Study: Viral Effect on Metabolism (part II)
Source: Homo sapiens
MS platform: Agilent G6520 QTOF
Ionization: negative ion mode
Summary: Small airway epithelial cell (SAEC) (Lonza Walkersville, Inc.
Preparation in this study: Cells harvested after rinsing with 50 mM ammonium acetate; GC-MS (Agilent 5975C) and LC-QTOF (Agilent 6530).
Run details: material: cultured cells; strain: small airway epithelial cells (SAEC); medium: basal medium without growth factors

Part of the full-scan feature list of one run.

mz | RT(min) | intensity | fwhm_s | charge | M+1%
249.027 | 1.27 | 7.2e3 | 30 | - | -
572.479 | 1.62 | 5.1e3 | 6 | 1 | 47
574.489 | 1.62 | 4.1e3 | 7 | 1 | 38
219.175 | 1.66 | 6.5e3 | 5 | - | -
536.503 | 1.66 | 5.0e3 | 6 | 1 | 40
235.181 | 1.67 | 4.3e3 | 7 | - | -
239.060 | 1.67 | 3.6e3 | 5 | - | -
755.457 | 1.72 | 6.0e3 | 8 | 1 | 42
607.384 | 1.74 | 1.1e4 | 10 | 1 | 44
448.264 | 1.74 | 5.0e3 | 9 | - | -
414.254 | 1.74 | 4.3e3 | 9 | - | -
766.526 | 1.76 | 5.4e3 | 23 | 1 | 45
275.106 | 1.76 | 3.9e3 | 11 | - | -
502.252 | 1.76 | 3.6e3 | 5 | - | -
763.562 | 1.77 | 9.0e3 | 20 | - | -
447.275 | 1.77 | 5.2e3 | 21 | - | -
432.264 | 1.77 | 5.1e3 | 10 | - | -
418.255 | 1.77 | 4.2e3 | 8 | - | -
475.300 | 1.77 | 4.0e3 | 11 | - | -
253.021 | 1.79 | 7.6e3 | 8 | - | -
202.054 | 1.79 | 4.8e3 | 9 | - | -
461.288 | 1.79 | 4.8e3 | 20 | - | -
220.066 | 1.79 | 3.8e3 | 7 | - | -
351.096 | 1.79 | 3.6e3 | 8 | 1 | 32
291.102 | 1.79 | 3.6e3 | 9 | - | -
247.049 | 1.81 | 1.3e4 | 7 | - | -
416.269 | 1.81 | 1.3e4 | 10 | 1 | 31
459.310 | 1.81 | 6.4e3 | 20 | - | -
275.220 | 1.81 | 6.4e3 | 12 | - | -
487.284 | 1.81 | 5.4e3 | 18 | - | -
609.350 | 1.81 | 4.5e3 | 15 | 1 | 47
489.292 | 1.81 | 4.4e3 | 8 | 1 | 47
591.336 | 1.81 | 4.4e3 | 20 | - | -
470.255 | 1.81 | 4.2e3 | 8 | - | -
122.968 | 1.81 | 4.2e3 | 14 | - | -
635.360 | 1.81 | 3.8e3 | 18 | - | -
188.940 | 1.84 | 4.1e3 | 11 | - | -
121.030 | 1.84 | 3.9e3 | 12 | - | -
792.544 | 1.86 | 1.7e4 | 26 | 1 | 51
188.939 | 1.86 | 3.8e3 | 9 | - | -
572.479 | 1.87 | 5.5e3 | 19 | 1 | 41
449.291 | 1.89 | 4.4e3 | 20 | - | -
536.503 | 1.91 | 1.5e4 | 18 | 1 | 34
309.254 | 1.91 | 3.7e3 | 15 | - | -
538.518 | 1.92 | 8.8e3 | 18 | 1 | 36
762.547 | 1.92 | 7.4e3 | 15 | - | -
435.280 | 1.92 | 4.2e3 | 16 | - | -
599.378 | 1.92 | 3.5e3 | 20 | 1 | 39
433.295 | 1.94 | 2.5e4 | 20 | 1 | 29
816.572 | 1.94 | 1.6e4 | 17 | 1 | 49
844.603 | 1.94 | 1.2e4 | 17 | 1 | 53
581.368 | 1.94 | 1.1e4 | 21 | 1 | 38
407.280 | 1.94 | 1.1e4 | 19 | 1 | 27
788.543 | 1.94 | 6.8e3 | 16 | 1 | 48
804.600 | 1.94 | 6.2e3 | 17 | 1 | 52
390.253 | 1.94 | 5.5e3 | 22 | - | -
706.632 | 1.94 | 4.5e3 | 20 | 1 | 50
435.285 | 1.94 | 4.4e3 | 13 | - | -
818.577 | 1.96 | 2.6e4 | 17 | 1 | 46
790.553 | 1.96 | 2.2e4 | 16 | 1 | 45
165.041 | 1.96 | 1.6e4 | 10 | 1 | 18
239.060 | 1.96 | 1.5e4 | 12 | 1 | 21
313.078 | 1.96 | 1.3e4 | 11 | 1 | 34
764.537 | 1.96 | 8.8e3 | 22 | - | -
776.576 | 1.96 | 7.8e3 | 16 | 1 | 53
646.612 | 1.96 | 7.1e3 | 20 | 1 | 50
253.218 | 1.96 | 4.9e3 | 8 | - | -
297.047 | 1.96 | 3.5e3 | 8 | 1 | 23
223.028 | 1.97 | 1.1e4 | 13 | 1 | 22
761.576 | 1.97 | 7.7e3 | 21 | - | -
242.176 | 1.97 | 4.7e3 | 16 | - | -
598.538 | 1.99 | 4.4e3 | 19 | - | -
596.524 | 2.01 | 6.6e3 | 19 | 1 | 44
648.627 | 2.01 | 4.6e3 | 31 | - | -
59.014 | 2.02 | 1.5e4 | 23 | - | -
574.489 | 2.02 | 4.2e3 | 21 | - | -
315.289 | 2.04 | 5.4e3 | 17 | 1 | 29
336.326 | 2.06 | 1.2e4 | 18 | 1 | 26
205.159 | 2.07 | 1.0e4 | 18 | 1 | 19
123.012 | 2.07 | 4.2e3 | 25 | - | -
367.105 | 2.11 | 1.2e4 | 19 | 1 | 21
343.170 | 2.11 | 4.7e3 | 14 | 1 | 31
445.187 | 2.12 | 9.0e3 | 19 | 1 | 28
219.175 | 2.14 | 4.9e4 | 14 | 1 | 19
802.562 | 2.26 | 5.5e3 | 8 | 1 | 50
215.032 | 2.27 | 3.5e4 | 11 | 1 | 8
830.590 | 2.27 | 5.6e3 | 11 | 1 | 54
293.179 | 2.27 | 3.7e3 | 11 | - | -
172.957 | 2.29 | 2.1e4 | 10 | - | -
221.027 | 2.29 | 7.0e3 | 10 | 1 | 17
136.937 | 2.29 | 4.5e3 | 10 | - | -
265.147 | 2.31 | 1.1e4 | 10 | 1 | 14
235.043 | 2.31 | 4.0e3 | 10 | 1 | 18
285.046 | 2.31 | 4.0e3 | 13 | - | -
241.217 | 2.31 | 3.9e3 | 38 | - | -
186.973 | 2.32 | 4.2e3 | 11 | - | -
247.045 | 2.32 | 4.0e3 | 6 | - | -
311.168 | 2.32 | 3.8e3 | 14 | 1 | 25
325.184 | 2.32 | 3.6e3 | 14 | 1 | 27
237.091 | 2.34 | 2.0e4 | 10 | 1 | 12
